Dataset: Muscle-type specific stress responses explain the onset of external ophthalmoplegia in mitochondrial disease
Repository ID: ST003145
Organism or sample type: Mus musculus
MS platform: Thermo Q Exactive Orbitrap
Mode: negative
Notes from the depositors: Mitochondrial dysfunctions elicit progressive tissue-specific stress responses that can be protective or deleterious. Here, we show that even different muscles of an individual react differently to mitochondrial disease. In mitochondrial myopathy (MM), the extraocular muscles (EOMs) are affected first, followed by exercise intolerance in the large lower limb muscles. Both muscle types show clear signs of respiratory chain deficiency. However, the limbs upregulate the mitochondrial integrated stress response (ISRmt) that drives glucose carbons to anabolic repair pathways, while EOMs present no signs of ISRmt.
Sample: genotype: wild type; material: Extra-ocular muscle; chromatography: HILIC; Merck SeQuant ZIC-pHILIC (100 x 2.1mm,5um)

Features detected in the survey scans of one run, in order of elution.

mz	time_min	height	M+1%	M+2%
102.056	0.27	2.1e5	-	-
75.009	0.27	1.5e5	-	-
59.997	0.31	2.0e5	-	-
89.025	0.37	4.1e6	-	-
96.970	0.37	2.0e5	-	-
199.170	0.39	3.3e5	-	-
100.986	0.39	2.0e5	-	-
60.021	0.41	3.0e5	-	-
102.056	0.43	2.2e5	-	-
60.998	0.49	1.2e6	-	-
62.013	0.63	2.5e5	-	-
87.045	0.63	1.9e5	-	-
239.140	0.65	1.4e5	-	-
91.649	0.79	1.7e5	-	-
129.092	0.81	2.4e5	-	-
60.981	0.89	3.9e6	-	-
96.970	0.89	2.0e5	-	-
86.025	0.95	3.6e5	-	-
60.995	1.03	4.8e6	-	-
169.098	1.03	3.0e5	-	-
60.981	1.07	4.3e6	-	-
60.980	1.07	1.8e6	-	-
89.025	1.09	4.2e6	-	-
60.021	1.11	2.5e5	-	-
72.009	1.11	2.3e5	-	-
60.981	1.15	4.6e6	-	-
87.009	1.15	3.1e5	-	-
117.020	1.15	2.7e5	-	-
90.028	1.15	2.7e5	-	-
154.087	1.15	2.2e5	-	-
213.078	1.31	3.0e5	-	-
89.025	1.33	4.2e6	-	-
171.139	1.33	2.1e5	-	-
60.988	1.35	1.5e6	-	-
60.981	1.37	4.9e6	-	-
116.072	1.43	2.6e5	-	-
60.998	1.45	1.3e6	-	-
199.170	1.45	2.8e5	-	-
116.929	1.47	1.9e5	-	-
60.942	1.49	5.5e5	-	-
91.649	1.51	1.5e5	-	-
129.092	1.53	1.8e5	-	-
213.078	1.55	3.5e5	-	-
72.009	1.55	1.6e5	-	-
171.139	1.57	2.6e5	-	-
87.045	1.67	2.4e5	-	-
60.980	1.73	4.0e6	-	-
154.087	1.73	1.8e5	-	-
116.929	1.77	2.5e5	-	-
114.056	1.81	1.4e5	-	-
129.092	1.85	2.5e5	-	-
62.013	1.85	2.2e5	-	-
60.980	1.91	2.4e6	-	-
121.041	1.91	1.8e5	-	-
402.527	1.97	4.3e5	-	-
60.998	1.99	1.4e6	-	-
465.304	2.03	3.2e6	29	-
513.275	2.05	1.3e6	-	-
337.311	2.05	7.3e5	-	-
339.200	2.07	2.3e6	-	-
473.283	2.07	1.1e6	-	-
353.200	2.07	9.2e5	-	-
416.169	2.07	8.6e5	-	-
311.169	2.09	4.6e6	-	-
325.184	2.09	4.2e6	15	-
279.163	2.09	1.9e6	-	-
77.272	2.09	9.4e5	-	-
341.270	2.09	9.4e5	-	-
77.384	2.09	4.4e5	-	-
255.215	2.11	3.3e6	-	-
311.296	2.11	1.8e6	35	-
299.251	2.11	9.8e5	-	-
255.119	2.11	7.9e5	-	-
327.233	2.13	4.8e6	21	-
409.312	2.13	2.0e6	40	-
297.280	2.13	1.8e6	-	-
325.275	2.13	1.6e6	-	-
319.229	2.13	1.3e6	-	-
255.276	2.13	1.3e6	-	-
291.200	2.13	1.1e6	-	-
295.264	2.13	7.2e5	-	-
539.504	2.14	3.4e6	27	-
277.217	2.14	3.1e6	26	-
275.202	2.14	2.2e6	-	-
267.233	2.14	2.0e6	-	-
256.222	2.14	1.7e6	-	-
311.259	2.14	1.1e6	-	-
309.280	2.14	8.6e5	-	-
77.271	2.14	6.4e5	-	-
61.006	2.16	4.9e6	-	-
63.809	2.16	2.4e6	-	-
257.212	2.16	1.9e6	-	-
483.442	2.16	1.7e6	-	-
296.231	2.16	1.1e6	-	-
312.172	2.16	1.1e6	-	-
329.249	2.16	1.1e6	-	-
314.242	2.16	1.1e6	-	-
305.248	2.16	9.6e5	-	-
333.220	2.16	9.5e5	-	-
327.290	2.16	9.3e5	-	-
525.489	2.16	8.5e5	-	-
419.321	2.16	6.4e5	-	-
311.223	2.18	4.0e6	-	-
295.228	2.18	3.2e6	-	-
285.244	2.18	2.6e6	-	-
199.053	2.18	8.6e5	-	-
283.392	2.18	8.1e5	-	-
256.345	2.18	7.9e5	-	-
255.122	2.20	4.1e6	19	-
277.181	2.20	2.1e6	-	-
283.228	2.20	2.1e6	-	-
239.129	2.20	1.2e6	-	-
215.165	2.20	9.8e5	-	-
249.153	2.20	7.0e5	-	-
325.203	2.20	6.8e5	-	-
533.223	2.20	6.0e5	-	-
255.338	2.22	4.1e6	-	-
61.005	2.22	3.9e6	-	-
613.543	2.22	3.7e6	42	-
199.170	2.22	3.6e6	18	-
213.186	2.22	1.9e6	-	-
220.147	2.22	1.5e6	-	-
371.281	2.22	1.4e6	-	-
287.223	2.22	1.0e6	-	-
227.111	2.22	8.5e5	-	-
277.144	2.22	8.1e5	-	-
309.207	2.22	7.9e5	-	-
271.192	2.22	5.8e5	-	-
357.301	2.24	4.7e6	-	-
313.239	2.24	4.3e6	-	-
236.105	2.24	3.4e6	-	-
329.270	2.24	3.3e6	21	-
315.254	2.24	3.2e6	27	-
309.171	2.24	3.2e6	-	-
435.250	2.24	3.0e6	-	-
585.511	2.24	3.0e6	-	-
241.181	2.24	2.8e6	-	-
255.196	2.24	2.3e6	-	-
243.196	2.24	2.2e6	-	-
283.192	2.24	2.0e6	-	-
285.207	2.24	1.5e6	-	-
327.254	2.24	1.4e6	-	-
163.124	2.24	1.2e6	-	-
225.186	2.24	9.7e5	-	-
357.265	2.24	9.1e5	-	-
243.160	2.24	8.8e5	-	-
269.176	2.24	8.0e5	-	-
269.139	2.24	7.5e5	-	-
297.207	2.24	7.2e5	-	-
156.617	2.24	6.0e5	-	-
91.649	2.24	5.2e5	-	-
255.344	2.26	2.6e6	-	-
227.165	2.26	1.8e6	-	-
193.090	2.26	1.1e6	-	-
257.176	2.26	8.5e5	-	-
312.226	2.26	7.2e5	-	-
390.286	2.28	1.9e6	-	-
213.150	2.28	1.8e6	-	-
201.150	2.28	1.2e6	-	-
239.060	2.28	9.2e5	-	-
388.299	2.28	7.5e5	-	-
401.291	2.30	2.9e6	-	-
418.318	2.30	2.5e6	-	-
217.053	2.30	2.2e6	-	-
171.139	2.30	9.1e5	-	-
229.181	2.30	8.7e5	-	-
241.145	2.30	8.2e5	-	-
194.989	2.30	7.9e5	-	-
380.317	2.30	5.8e5	-	-
155.108	2.30	5.1e5	-	-
209.095	2.32	2.4e6	-	-
299.223	2.32	1.7e6	-	-
329.234	2.32	1.5e6	-	-
358.305	2.32	9.8e5	-	-
443.302	2.32	9.3e5	-	-
373.296	2.32	7.9e5	-	-
156.116	2.34	2.3e6	-	-
257.139	2.34	1.1e6	-	-
351.218	2.34	1.1e6	-	-
215.129	2.34	9.5e5	-	-
373.260	2.34	9.1e5	-	-
285.280	2.34	7.7e5	-	-
211.134	2.34	7.5e5	-	-
301.238	2.34	7.0e5	-	-
391.289	2.34	6.6e5	-	-
233.430	2.34	5.1e5	-	-
270.064	2.34	5.0e5	-	-
163.061	2.34	4.9e5	-	-
268.068	2.36	4.4e6	-	-
361.151	2.36	2.9e6	-	-
199.134	2.36	2.2e6	-	-
255.160	2.36	9.3e5	-	-
524.278	2.36	8.7e5	-	-
308.296	2.36	5.9e5	-	-
149.108	2.38	2.2e6	-	-
227.129	2.38	1.1e6	-	-
255.251	2.38	1.1e6	-	-
461.312	2.38	7.9e5	-	-
343.213	2.38	4.3e5	-	-
201.113	2.40	2.7e6	14	-
